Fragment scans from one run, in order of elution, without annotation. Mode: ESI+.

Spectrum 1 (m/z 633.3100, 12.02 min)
big peaks, above 20% of base peak: m/z 376.1299; 611.7329; 121.0368; 371.3104; 588.3591; 530.2687; 258.9349; 141.1175; 323.1444; 291.1940; 526.9581; 85.1006; 616.3384; 133.0878

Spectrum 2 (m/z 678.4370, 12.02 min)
big peaks, above 20% of base peak: m/z 399.2013; 371.2385; 602.9232; 128.1459; 543.9979; 588.0107; 660.0914; 438.2877; 528.2323; 367.2007; 573.6863; 553.3854; 621.3287; 638.3895

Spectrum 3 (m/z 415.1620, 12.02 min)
big peaks, above 20% of base peak: m/z 116.0536; 172.1151
mid-size peaks, 5-20%: m/z 375.2674; 210.0924
small peaks, below 5%: m/z 117.0515; 173.1156; 375.3305; 291.1790; 157.1090; 57.0724; 59.9923; 210.0858; 139.0788; 398.2179

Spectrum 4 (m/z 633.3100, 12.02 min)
big peaks, above 20% of base peak: m/z 221.1217; 619.3506; 473.3788; 545.6376; 315.1742; 588.0403; 617.8783; 620.9167; 194.1152; 394.3352; 464.4433; 565.3330; 186.0874; 299.0813

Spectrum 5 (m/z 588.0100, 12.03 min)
big peaks, above 20% of base peak: m/z 586.0566; 63.9175

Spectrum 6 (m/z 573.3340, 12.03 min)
big peaks, above 20% of base peak: m/z 401.8780; 89.0633

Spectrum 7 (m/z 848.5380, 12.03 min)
big peaks, above 20% of base peak: m/z 848.5370
small peaks, below 5%: m/z 455.1310; 457.1279; 456.1318; 602.7125; 223.1473; 133.0885

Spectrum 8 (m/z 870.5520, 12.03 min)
big peaks, above 20% of base peak: m/z 870.5486
small peaks, below 5%: m/z 144.0696; 559.3607; 573.6950; 622.0833; 611.0870; 768.9494; 574.0346

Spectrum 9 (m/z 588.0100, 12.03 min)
big peaks, above 20% of base peak: m/z 297.1922; 151.1155

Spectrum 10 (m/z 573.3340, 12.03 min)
big peaks, above 20% of base peak: m/z 559.5992; 278.1464

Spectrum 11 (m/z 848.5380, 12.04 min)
big peaks, above 20% of base peak: m/z 848.5372
small peaks, below 5%: m/z 457.1261; 456.1378; 455.1430

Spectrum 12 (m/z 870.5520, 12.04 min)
big peaks, above 20% of base peak: m/z 870.5521
small peaks, below 5%: m/z 133.0834; 787.7809; 690.8961; 714.9854

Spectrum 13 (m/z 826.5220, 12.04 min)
big peaks, above 20% of base peak: m/z 826.5237

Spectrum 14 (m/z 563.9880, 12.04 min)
big peaks, above 20% of base peak: m/z 544.6779; 544.3322; 544.3561; 122.0685; 543.9984; 210.1253; 180.1415; 441.8083; 173.1060
mid-size peaks, 5-20%: m/z 428.3261; 534.3105; 441.7953; 333.1904; 306.2104

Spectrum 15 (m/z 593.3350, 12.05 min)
big peaks, above 20% of base peak: m/z 573.6790; 560.3752; 573.3480; 593.3402; 266.1810; 574.0267; 133.0825; 117.0897; 271.2621
mid-size peaks, 5-20%: m/z 299.2941; 559.0148; 545.3606; 422.9802; 559.6945

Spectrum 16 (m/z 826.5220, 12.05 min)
big peaks, above 20% of base peak: m/z 826.5242

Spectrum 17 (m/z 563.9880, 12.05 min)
big peaks, above 20% of base peak: m/z 544.6683; 545.0038; 441.8115; 544.0152; 133.0898; 544.3406; 210.1205; 89.0660; 290.1670; 144.0803; 83.0880
mid-size peaks, 5-20%: m/z 397.2171; 395.2177; 241.2280

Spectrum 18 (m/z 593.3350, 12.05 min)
big peaks, above 20% of base peak: m/z 573.6871; 573.3448; 574.0350; 573.7056; 177.1014; 574.0150; 574.6868; 553.3696; 278.1756; 87.0532; 419.2386; 476.3038
mid-size peaks, 5-20%: m/z 547.3509; 117.0893

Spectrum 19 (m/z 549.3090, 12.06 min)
big peaks, above 20% of base peak: m/z 395.2241; 529.9980; 529.6577; 287.1601; 210.1184; 420.2199; 163.0453; 161.0108; 489.3846; 530.3229; 333.1905; 97.1040; 528.6569; 535.6600

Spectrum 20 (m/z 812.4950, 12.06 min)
big peaks, above 20% of base peak: m/z 812.4973
small peaks, below 5%: m/z 783.4986; 783.0099; 731.8899; 133.0970; 782.4951; 347.9955

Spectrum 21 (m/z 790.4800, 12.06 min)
big peaks, above 20% of base peak: m/z 790.4852
small peaks, below 5%: m/z 761.5024; 760.4915; 178.1181; 133.0893; 762.0226

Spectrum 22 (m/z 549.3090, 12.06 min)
big peaks, above 20% of base peak: m/z 529.6652; 395.2260; 395.2122; 177.1241; 530.0021; 230.1192; 530.3183; 529.3220; 529.9886; 89.0611; 144.0760; 362.2794; 161.1180; 60.0525

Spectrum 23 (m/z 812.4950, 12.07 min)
big peaks, above 20% of base peak: m/z 812.4993
small peaks, below 5%: m/z 783.4949; 783.0151; 500.3100; 782.5023; 805.8848; 133.0873

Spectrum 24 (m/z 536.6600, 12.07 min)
big peaks, above 20% of base peak: m/z 496.2957; 514.9922; 515.3221; 89.0612
mid-size peaks, 5-20%: m/z 289.1565; 526.3046; 133.0850; 496.3190; 102.0641; 177.1124; 333.1829; 101.0970; 191.1050; 80.9513

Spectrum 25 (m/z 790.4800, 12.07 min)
big peaks, above 20% of base peak: m/z 790.4848
small peaks, below 5%: m/z 761.4802; 133.0872; 760.9715; 441.2810; 668.4716

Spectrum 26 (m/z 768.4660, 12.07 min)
big peaks, above 20% of base peak: m/z 768.4720
small peaks, below 5%: m/z 133.0870; 177.1154; 739.4832; 738.9819

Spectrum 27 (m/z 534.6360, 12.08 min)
big peaks, above 20% of base peak: m/z 514.9793; 262.1942; 177.1128; 515.6569; 515.0039; 334.2115; 89.0677; 177.1274; 427.2313; 515.3141; 437.1024; 516.3798; 377.2062; 261.1415

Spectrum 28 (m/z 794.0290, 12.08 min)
big peaks, above 20% of base peak: m/z 760.4865; 760.9747; 761.0032; 794.0392; 761.4955
mid-size peaks, 5-20%: m/z 254.1425
small peaks, below 5%: m/z 761.9669; 716.4438; 777.9116; 166.0904; 777.9616; 683.0618; 133.0857; 366.7726

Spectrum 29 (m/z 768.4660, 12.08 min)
big peaks, above 20% of base peak: m/z 768.4717
small peaks, below 5%: m/z 738.9881; 739.4694; 133.0872; 177.1163; 738.9584; 544.3539; 221.1357

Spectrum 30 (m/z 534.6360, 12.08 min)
big peaks, above 20% of base peak: m/z 514.9837; 89.0610; 515.6717; 155.0684; 275.1553; 421.2513
mid-size peaks, 5-20%: m/z 73.0676; 177.1243; 133.9795; 377.2119; 176.0531; 177.1170; 501.3397; 124.0876

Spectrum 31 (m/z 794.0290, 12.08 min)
big peaks, above 20% of base peak: m/z 760.4889; 760.9905
mid-size peaks, 5-20%: m/z 761.5087; 794.0189; 761.4819; 188.1043
small peaks, below 5%: m/z 777.9177; 166.0898; 761.9758; 402.3765; 463.2575; 487.3509; 378.2292; 749.4058

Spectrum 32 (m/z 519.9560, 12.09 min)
big peaks, above 20% of base peak: m/z 133.0857; 89.0588; 500.3059; 392.1372; 177.1170; 428.2492; 102.0689; 449.3411; 157.1218; 469.2734; 421.2362; 499.9783; 212.0672; 471.2987

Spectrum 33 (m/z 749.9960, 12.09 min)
big peaks, above 20% of base peak: m/z 716.4592; 716.9686; 716.9479
mid-size peaks, 5-20%: m/z 717.4562; 717.4844; 89.0660; 569.7732; 254.1430; 177.1183; 716.9984; 733.4169; 144.0829; 188.1039; 166.0973

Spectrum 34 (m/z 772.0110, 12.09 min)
big peaks, above 20% of base peak: m/z 738.4721; 738.9799; 739.4786
mid-size peaks, 5-20%: m/z 772.0174; 188.1093; 708.4985
small peaks, below 5%: m/z 322.2460; 754.4622; 357.3344; 515.3375; 177.1186; 133.0912; 223.1427; 457.3213

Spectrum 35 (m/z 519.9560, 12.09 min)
big peaks, above 20% of base peak: m/z 102.0703; 500.3091; 133.0933; 133.0873; 144.0792; 379.6715; 378.2588; 479.1784; 89.0598; 377.2278; 177.1217; 377.2107; 114.1386; 346.8456

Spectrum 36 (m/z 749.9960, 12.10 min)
big peaks, above 20% of base peak: m/z 716.4600; 716.9608; 717.4615
mid-size peaks, 5-20%: m/z 210.1211; 177.1168; 188.1023
small peaks, below 5%: m/z 166.0913; 702.3944; 89.0599; 717.4284; 525.5550; 723.9380; 457.3070; 180.1058

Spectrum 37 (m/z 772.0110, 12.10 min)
big peaks, above 20% of base peak: m/z 738.4758; 738.9741; 738.4540; 739.4735
mid-size peaks, 5-20%: m/z 739.5040
small peaks, below 5%: m/z 309.1989; 210.1252; 738.5203; 133.0869; 188.1073; 276.1524; 503.3181; 445.3856; 672.9253

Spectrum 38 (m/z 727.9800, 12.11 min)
big peaks, above 20% of base peak: m/z 694.4455; 694.9489; 695.4561
mid-size peaks, 5-20%: m/z 144.0772; 695.4318; 133.0849; 166.0892; 322.7477; 694.9872
small peaks, below 5%: m/z 605.7019; 514.9938; 111.1255; 117.0908; 71.0501

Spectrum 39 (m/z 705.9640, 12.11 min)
big peaks, above 20% of base peak: m/z 672.4333; 673.4373; 672.9245; 144.0742; 672.9446
mid-size peaks, 5-20%: m/z 89.0629; 441.3231; 166.0869; 111.1194; 245.1404; 177.1115; 133.0889; 405.2799; 499.3587

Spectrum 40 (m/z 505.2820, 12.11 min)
big peaks, above 20% of base peak: m/z 87.0463; 144.0779; 243.1085; 133.0842; 360.9683; 437.0215; 168.1114; 335.2662; 280.9901; 102.0663; 217.1970
mid-size peaks, 5-20%: m/z 89.0652; 166.0755; 175.9569

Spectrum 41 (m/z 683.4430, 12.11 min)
big peaks, above 20% of base peak: m/z 133.0868; 650.4194; 144.0817; 89.0596; 650.9282; 177.1140; 144.0731; 188.1014; 166.0867; 221.1437; 333.1978; 427.3034; 89.0646; 421.2386

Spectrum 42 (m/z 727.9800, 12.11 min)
big peaks, above 20% of base peak: m/z 694.4415; 694.9493; 694.4609
mid-size peaks, 5-20%: m/z 695.4758; 695.4438; 188.1034; 727.9907; 117.0972; 232.1264
small peaks, below 5%: m/z 133.0855; 144.0739; 645.3855; 177.1079; 333.1827

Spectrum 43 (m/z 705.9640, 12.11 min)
big peaks, above 20% of base peak: m/z 672.4329; 672.9370
mid-size peaks, 5-20%: m/z 144.0750; 133.0866; 89.0608; 210.1154; 673.4302; 177.1134; 254.1447; 421.2374; 166.0881; 689.3984; 377.2116; 188.1080

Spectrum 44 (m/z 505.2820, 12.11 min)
big peaks, above 20% of base peak: m/z 485.9765; 73.0327; 133.0847; 459.3420; 123.1189; 265.1681; 485.3010
mid-size peaks, 5-20%: m/z 448.2786; 269.0564; 441.2904; 447.0298

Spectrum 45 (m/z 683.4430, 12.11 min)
big peaks, above 20% of base peak: m/z 133.0874; 144.0760; 650.4139; 683.4389; 166.0955; 650.4379; 650.9272; 421.2386; 377.2205; 166.0865; 664.7643; 177.1158; 333.2028; 333.1786

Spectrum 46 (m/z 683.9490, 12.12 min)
big peaks, above 20% of base peak: m/z 650.4260; 650.9259; 144.0780
mid-size peaks, 5-20%: m/z 133.0867; 651.4208; 89.0616; 188.1027; 210.1180; 177.1185; 314.3383; 166.0832; 89.0553; 117.0903; 166.0929

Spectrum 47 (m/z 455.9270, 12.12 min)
big peaks, above 20% of base peak: m/z 240.1740; 289.1454; 366.1577; 89.0604; 163.0820; 217.0824; 91.0538; 393.3782; 291.1357; 449.9499; 241.1862; 277.1608; 378.2356; 133.0863

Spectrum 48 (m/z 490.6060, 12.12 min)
big peaks, above 20% of base peak: m/z 305.2625; 450.2133; 226.9513; 307.2567; 102.0687; 255.0463; 333.1928; 273.0621; 372.1318; 470.5368; 430.3308; 451.2345; 164.0255; 164.9318

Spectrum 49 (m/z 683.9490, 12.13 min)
big peaks, above 20% of base peak: m/z 650.4189; 650.9241
mid-size peaks, 5-20%: m/z 89.0619; 166.0887; 133.0853; 210.1169; 144.0805; 651.4227; 377.2156; 421.2461; 188.1008; 144.0714; 177.1149; 651.4439

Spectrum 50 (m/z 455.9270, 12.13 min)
big peaks, above 20% of base peak: m/z 288.1300; 288.1430; 289.1495; 144.0729; 288.1551; 413.3644; 349.1935; 295.1279; 411.2925; 174.0679; 277.0920; 240.1562; 415.2550; 87.0796

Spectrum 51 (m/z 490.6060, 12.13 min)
big peaks, above 20% of base peak: m/z 175.0867; 225.0598; 326.7740; 246.1968; 219.1133; 179.0741; 409.2784; 422.3482; 172.1336; 301.1014; 184.0557; 417.2944; 221.1437; 335.0712

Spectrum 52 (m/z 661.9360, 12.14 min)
big peaks, above 20% of base peak: m/z 628.4064; 628.9158; 144.0786; 133.0844
mid-size peaks, 5-20%: m/z 89.0648; 166.0872; 166.0993; 89.0585; 629.4192; 421.2386; 333.1928; 427.3051; 131.0781; 177.1224

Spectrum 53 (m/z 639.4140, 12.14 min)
big peaks, above 20% of base peak: m/z 89.0600; 144.0744; 166.0901; 606.3995; 188.1044; 133.0847; 606.8906; 133.0942; 117.0928; 377.2147; 606.3848; 639.4188; 177.1179; 333.1949

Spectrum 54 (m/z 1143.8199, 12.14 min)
big peaks, above 20% of base peak: m/z 594.2172; 865.2717; 650.4100; 964.8017

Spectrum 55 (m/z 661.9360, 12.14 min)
big peaks, above 20% of base peak: m/z 628.4075; 628.9103; 144.0773
mid-size peaks, 5-20%: m/z 133.0854; 188.1034; 166.0861; 177.1107; 628.8909; 629.4031; 89.0601; 166.0918; 166.1010; 133.0933; 210.1135

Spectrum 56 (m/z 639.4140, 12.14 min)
big peaks, above 20% of base peak: m/z 606.3926; 133.0889; 166.0894; 89.0615; 606.9224; 144.0744; 606.8953; 377.2137; 177.1113; 144.0808; 177.1190
mid-size peaks, 5-20%: m/z 333.1896; 188.1122; 117.0935

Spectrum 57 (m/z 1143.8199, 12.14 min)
big peaks, above 20% of base peak: m/z 651.4172; 650.9095; 695.4513; 694.9595; 650.4241; 672.9218; 1104.0266; 674.4390; 491.3331

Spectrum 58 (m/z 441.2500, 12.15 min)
big peaks, above 20% of base peak: m/z 228.1164; 413.3004; 240.1644; 208.0790; 394.2222; 148.9746; 385.2534; 184.8936; 386.3035; 138.0341; 79.0519; 195.1109; 401.1951; 435.2214

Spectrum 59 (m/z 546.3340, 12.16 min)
big peaks, above 20% of base peak: m/z 467.7330; 464.3173; 57.0740; 217.1500; 207.0487; 350.8081; 529.2782; 462.3857; 439.0741; 101.0552; 151.0954; 183.0640; 464.1787; 516.8480

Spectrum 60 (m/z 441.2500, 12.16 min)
big peaks, above 20% of base peak: m/z 333.1946; 144.9918; 399.2198; 412.2399; 396.4608; 247.0961; 184.8923; 424.3362; 315.1610; 159.1174; 69.0700; 98.0560; 138.9807; 401.2914

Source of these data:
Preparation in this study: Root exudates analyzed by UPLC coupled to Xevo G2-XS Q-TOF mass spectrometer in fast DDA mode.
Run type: pooled QC
Title: CoverCrop RootExudates LCMS/MS DDA
